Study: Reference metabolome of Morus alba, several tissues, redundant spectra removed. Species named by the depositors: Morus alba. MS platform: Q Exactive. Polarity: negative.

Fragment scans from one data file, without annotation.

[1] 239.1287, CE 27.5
m/z                RelativeIntensity
57.033             100
109.065            18
123.080            33
125.096            7
135.081            6
151.112            20
179.107            5
195.138            84
196.142            7
239.129            81

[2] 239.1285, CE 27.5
m/z                RelativeIntensity
177.128            3
195.138            100
196.142            6
239.128            7

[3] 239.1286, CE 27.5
m/z                RelativeIntensity
57.033             13
81.033             5
83.013             5
83.049             21
84.020             5
85.028             100
171.102            5
193.123            7
221.118            29
239.129            77

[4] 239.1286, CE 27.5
m/z                RelativeIntensity
57.033             16
83.012             6
83.049             24
84.020             7
85.028             100
97.028             6
155.107            6
193.122            7
221.118            45
239.129            81

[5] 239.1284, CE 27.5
m/z                RelativeIntensity
57.033             14
81.033             5
83.049             22
84.020             8
85.028             100
155.107            6
193.123            7
195.138            6
221.118            46
239.129            78

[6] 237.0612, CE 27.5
m/z                RelativeIntensity
59.013             7
71.013             9
75.007             10
78.958             9
85.028             4
87.008             100
129.018            14
218.868            4
237.061            9

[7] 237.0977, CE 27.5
m/z                RelativeIntensity
59.013             69
71.013             100
73.028             40
83.013             22
85.028             53
89.023             14
99.008             13
101.023            97
113.023            39
161.045            26

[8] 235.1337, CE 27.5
m/z                RelativeIntensity
65.038             100
66.042             3
97.065             7
123.081            4
125.096            47
235.134            51

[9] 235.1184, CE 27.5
m/z                RelativeIntensity
55.018             16
59.013             79
71.013             83
73.028             36
83.012             29
85.028             53
95.013             11
99.008             18
101.023            100
113.023            33

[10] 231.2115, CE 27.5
m/z                RelativeIntensity
59.012             3
74.967             4
159.045            4
231.211            100

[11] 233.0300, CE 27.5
m/z                RelativeIntensity
59.012             100
71.012             25
73.028             12
93.033             66
111.044            12
173.045            35
173.117            9

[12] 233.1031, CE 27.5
m/z                RelativeIntensity
74.989             7
93.000             5
134.993            8
136.972            4
149.009            77
150.008            5
161.063            4
217.072            100
218.073            12
233.103            89

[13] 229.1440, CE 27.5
m/z                RelativeIntensity
165.128            1
167.143            34
168.147            2
185.154            1
211.133            28
212.137            2
229.144            100

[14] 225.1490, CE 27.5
m/z                RelativeIntensity
59.013             100
225.149            12

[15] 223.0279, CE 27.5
m/z                RelativeIntensity
59.012             1
59.966             1
74.989             12
75.961             1
93.000             16
149.009            14
150.008            1
193.014            1
206.996            6
223.028            100

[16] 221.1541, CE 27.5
m/z                RelativeIntensity
127.075            1
149.059            1
164.083            2
205.123            2
206.021            1
206.126            1
207.138            1
221.154            100

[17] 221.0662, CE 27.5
m/z                RelativeIntensity
59.013             100
69.925             15
69.929             7
71.013             44
73.028             39
83.013             8
85.028             11
101.023            26
113.024            26
131.034            6

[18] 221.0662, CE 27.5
m/z                RelativeIntensity
59.013             100
71.013             11
85.028             5
101.023            5
113.023            5
161.045            3

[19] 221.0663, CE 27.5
m/z                RelativeIntensity
59.013             100
71.013             56
73.028             49
83.013             12
85.028             18
89.023             9
101.023            32
113.023            41
190.998            13
206.022            17

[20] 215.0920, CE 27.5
m/z                RelativeIntensity
59.013             6
125.096            8
127.112            4
143.107            7
144.008            6
171.102            100
172.105            8
215.092            58

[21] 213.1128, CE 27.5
m/z                RelativeIntensity
151.112            13
169.123            100
170.126            7
213.113            16

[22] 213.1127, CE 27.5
m/z                RelativeIntensity
151.112            12
169.123            100
170.126            9
213.113            13

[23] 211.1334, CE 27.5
m/z                RelativeIntensity
67.018             3
69.033             1
83.049             1
85.065             1
97.065             1
125.096            5
151.112            1
167.143            4
183.138            1
211.133            100

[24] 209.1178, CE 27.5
m/z                RelativeIntensity
83.013             1
121.028            36
122.032            2
124.039            2
125.096            1
165.128            1
179.034            1
209.118            100

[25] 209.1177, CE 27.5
m/z                RelativeIntensity
57.033             4
59.013             100
97.065             3
109.065            3
121.028            17
165.128            5
209.118            23

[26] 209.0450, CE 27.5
m/z                RelativeIntensity
121.028            100
122.032            6
209.045            7

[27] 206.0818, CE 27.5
m/z                RelativeIntensity
58.029             47
70.029             14
72.008             8
91.054             15
147.044            41
148.048            3
164.071            100
165.074            7
206.082            27

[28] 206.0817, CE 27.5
m/z                RelativeIntensity
58.029             79
70.029             11
72.008             6
91.054             9
147.044            34
164.071            100
165.075            8
206.082            38

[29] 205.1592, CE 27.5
m/z                RelativeIntensity
70.027             1
189.128            2
205.159            100

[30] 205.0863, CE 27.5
m/z                RelativeIntensity
121.028            4
150.031            38
151.035            2
159.081            4
177.091            3
182.021            51
183.025            3
190.063            3
203.071            7
205.086            100

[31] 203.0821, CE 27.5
m/z                RelativeIntensity
72.008             24
74.023             35
116.050            100
117.053            6
142.065            25
159.092            14
203.082            46

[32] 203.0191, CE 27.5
m/z                RelativeIntensity
58.028             12
69.033             82
71.013             51
72.992             12
85.028             14
87.008             17
97.028             99
115.003            12
141.018            29
203.019            100

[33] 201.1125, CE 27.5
m/z                RelativeIntensity
57.033             7
111.080            5
139.112            100
140.115            7
183.102            40
184.105            3
201.113            80

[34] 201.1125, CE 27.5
m/z                RelativeIntensity
57.033             5
59.013             7
97.065             13
123.080            9
125.096            100
126.100            6
169.086            3
201.112            17

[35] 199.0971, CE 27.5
m/z                RelativeIntensity
137.096            7
155.107            100
156.110            7
199.097            8

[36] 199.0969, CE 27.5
m/z                RelativeIntensity
137.096            8
155.107            100
156.110            8
199.097            9

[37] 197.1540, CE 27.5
m/z                RelativeIntensity
83.049             15
97.065             33
111.080            29
123.008            9
160.841            18
162.838            47
163.112            10
165.128            100
166.131            9
182.021            8

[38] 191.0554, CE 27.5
m/z                RelativeIntensity
59.013             5
71.012             3
85.028             35
87.008             7
93.033             10
109.028            4
111.044            3
127.039            5
173.045            2
191.055            100

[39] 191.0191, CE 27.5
m/z                RelativeIntensity
57.033             11
59.012             9
71.012             10
85.028             91
87.008             72
93.033             17
111.008            100
111.044            5
127.039            10
191.021            7

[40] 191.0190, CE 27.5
m/z                RelativeIntensity
57.033             9
59.012             9
67.018             6
71.013             5
85.028             82
87.008             67
93.033             18
111.008            100
127.039            8
191.020            7

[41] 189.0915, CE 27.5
m/z                RelativeIntensity
134.036            100
135.040            6
189.091            61

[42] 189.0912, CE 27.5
m/z                RelativeIntensity
79.054             11
107.049            36
134.036            6
145.102            3
162.032            3
166.026            12
171.081            3
173.060            14
174.068            5
189.092            100

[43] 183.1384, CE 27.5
m/z                RelativeIntensity
67.018             1
111.007            1
124.016            1
136.988            1
139.003            1
140.011            2
156.056            1
157.051            2
168.005            3
183.138            100

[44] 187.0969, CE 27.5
m/z                RelativeIntensity
57.033             4
97.065             15
123.081            7
125.096            100
126.099            7
187.097            34

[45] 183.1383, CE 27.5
m/z                RelativeIntensity
111.008            2
124.015            1
136.987            1
139.003            1
140.011            2
143.048            1
156.055            2
157.051            2
168.005            4
183.138            100

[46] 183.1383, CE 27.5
m/z                RelativeIntensity
183.029            1
183.138            100

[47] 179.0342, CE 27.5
m/z                RelativeIntensity
59.012             5
71.013             8
85.028             6
87.008             27
99.008             7
134.036            10
135.044            100
136.048            7
161.045            12
179.034            12

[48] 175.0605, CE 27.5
m/z                RelativeIntensity
59.013             6
85.065             44
87.007             5
113.060            41
115.039            100
116.042            5
131.070            8
135.044            15
157.050            9
175.060            37

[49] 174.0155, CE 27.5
m/z                RelativeIntensity
59.013             59
65.013             14
67.017             15
68.021             17
71.012             20
87.008             31
93.033             31
94.037             100
115.003            33
174.017            32

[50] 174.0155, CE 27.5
m/z                RelativeIntensity
59.013             53
87.007             33
93.034             31
94.037             100
115.002            26
132.055            18
133.040            14
133.051            16
134.035            17
174.017            25

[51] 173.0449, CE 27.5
m/z                RelativeIntensity
57.033             3
59.013             4
67.018             25
69.033             6
71.013             11
83.049             4
93.033             100
94.037             4
111.044            11
173.045            67

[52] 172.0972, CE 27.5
m/z                RelativeIntensity
67.018             14
69.033             3
71.013             4
93.033             56
111.044            6
111.080            3
128.107            6
130.086            100
131.090            5
172.096            9

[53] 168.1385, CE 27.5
m/z                RelativeIntensity
58.028             100
125.024            7
168.139            5

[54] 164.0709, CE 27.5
m/z                RelativeIntensity
72.008             48
75.007             3
87.007             4
119.049            4
120.053            8
121.028            17
137.023            3
147.044            100
148.048            9
164.071            38

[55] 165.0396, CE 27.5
m/z                RelativeIntensity
59.013             8
71.013             8
72.992             5
75.007             17
87.008             100
99.008             11
101.023            4
105.018            76
147.029            6
165.040            38

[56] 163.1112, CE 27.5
m/z                RelativeIntensity
91.017             4
93.033             1
107.050            1
119.013            1
119.049            11
120.053            1
135.008            1
135.044            1
147.082            1
163.112            100

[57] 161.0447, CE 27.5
m/z                RelativeIntensity
57.033             100
59.013             39
71.013             17
71.049             9
73.028             9
85.028             14
87.008             22
99.044             81
101.023            42
161.045            20

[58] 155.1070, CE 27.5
m/z                RelativeIntensity
55.018             3
58.029             2
65.013             3
70.925             4
83.013             3
93.033             5
96.008             2
111.044            3
129.045            2
155.107            100

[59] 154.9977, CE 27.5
m/z                RelativeIntensity
55.018             100
71.013             13
83.013             38
93.033             5
99.008             3
111.007            4
111.044            4
114.055            13
127.003            15
154.998            42

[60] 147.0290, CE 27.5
m/z                RelativeIntensity
57.033             8
59.012             36
71.013             100
72.992             27
75.007             12
85.028             12
87.008             13
99.008             28
103.058            26
129.038            10
